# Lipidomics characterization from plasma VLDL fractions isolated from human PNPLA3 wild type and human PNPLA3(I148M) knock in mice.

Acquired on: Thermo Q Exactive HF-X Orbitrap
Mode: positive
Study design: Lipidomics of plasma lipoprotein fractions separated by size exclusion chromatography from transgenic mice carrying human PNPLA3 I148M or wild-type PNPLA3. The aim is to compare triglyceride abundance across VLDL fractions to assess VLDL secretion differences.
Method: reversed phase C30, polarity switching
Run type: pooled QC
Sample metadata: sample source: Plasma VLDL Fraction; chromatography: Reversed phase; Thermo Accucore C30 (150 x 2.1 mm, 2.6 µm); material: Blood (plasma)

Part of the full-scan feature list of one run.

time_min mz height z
23.58 1147.2004 1.9e5 -
23.60 939.0115 2.2e5 -
23.60 764.7050 2.0e5 -
23.61 313.1430 3.3e5 -
23.62 795.7080 2.7e5 -
23.63 746.6635 3.3e5 -
23.64 227.2003 1.9e5 -
23.67 1133.2229 2.2e5 -
23.70 998.0358 2.0e5 -
23.72 1089.1242 1.9e5 -
23.74 512.3004 4.9e5 -
23.76 1119.1709 2.1e5 -
23.79 1069.0804 1.9e5 -
23.81 1052.0782 1.8e5 -
23.82 781.6920 1.0e6 -
23.82 531.4073 9.4e5 -
23.82 551.4829 5.7e5 -
23.82 668.6164 4.7e5 -
23.82 745.5059 2.6e5 -
23.82 769.6872 2.3e5 -
23.82 761.7245 2.2e5 1
23.82 639.5814 2.0e5 -
23.82 684.6590 1.9e5 -
23.83 354.3361 1.9e5 -
23.86 525.4696 4.1e5 -
23.87 286.2372 2.0e5 -
23.92 424.4506 2.6e5 -
23.95 1078.0913 1.9e5 -
23.96 778.7214 4.5e5 -
23.96 746.6616 3.2e5 -
23.97 539.4464 1.0e6 -
23.97 595.5074 6.7e5 -
23.97 970.0045 1.9e5 -
24.00 1106.1967 2.4e5 -
24.02 521.5090 3.4e5 -
24.04 784.6743 8.6e5 -
24.04 1152.1689 2.0e5 -
24.04 623.5396 4.7e5 -
24.08 420.3468 2.0e5 -
24.08 434.4715 2.2e5 -
24.09 267.1060 8.7e5 -
24.09 400.3203 2.6e5 -
24.11 746.6628 3.0e5 -
24.13 463.1300 1.9e5 -
24.14 965.9126 2.0e5 -
24.17 241.0505 1.9e5 -
24.19 371.3150 1.9e5 -
24.19 392.3129 2.0e5 -
24.23 1135.1638 2.1e5 1
24.24 229.1989 2.1e5 -
24.26 551.2398 2.4e5 -
24.27 579.5139 4.5e5 -
24.27 565.4610 3.8e5 -
24.27 785.6798 3.0e5 -
24.27 1065.9266 2.4e5 -
24.28 1079.9418 3.4e5 -
24.28 753.6605 2.4e5 -
24.29 747.6772 2.5e5 -
24.29 791.7329 2.1e5 -
24.29 553.5011 3.2e5 -
24.29 714.6562 2.3e5 -
24.32 410.4350 2.5e5 -
24.37 799.6949 3.4e5 -
24.38 744.6955 2.3e5 -
24.40 538.5083 2.3e5 -
24.40 1135.1640 1.9e5 -
24.41 763.7014 3.9e5 -
24.42 1061.0915 1.9e5 -
24.44 266.1471 4.3e5 -
24.44 609.4880 1.8e5 -
24.46 438.2270 2.7e5 -
24.47 732.6597 5.7e5 -
24.49 336.3254 2.2e5 -
24.50 214.2535 1.9e5 -
24.51 1121.1844 2.0e5 -
24.54 746.6629 3.6e5 -
24.58 651.5711 3.8e5 -
24.58 716.6641 3.3e5 -
24.59 768.6796 5.5e5 -
24.59 1080.9453 2.5e5 -
24.65 552.4855 2.5e5 -
24.65 649.5562 2.0e5 -
24.65 730.6825 3.0e5 -
24.67 1008.0514 2.0e5 -
24.68 226.1799 4.1e5 -
24.68 482.4750 2.8e5 -
24.69 777.7181 8.5e5 -
24.69 510.5060 2.5e5 -
24.69 746.6730 4.2e5 -
24.70 802.7003 2.6e5 -
24.73 282.2787 3.0e5 -
24.74 408.3079 4.6e5 -
24.74 452.4818 2.4e5 -
24.74 621.5242 2.0e5 -
24.75 729.6512 5.7e5 -
24.75 746.6644 3.3e5 -
24.75 271.2264 2.6e5 -
24.75 1066.9303 2.2e5 -
24.79 782.6953 6.4e5 -
24.79 624.5427 2.4e5 -
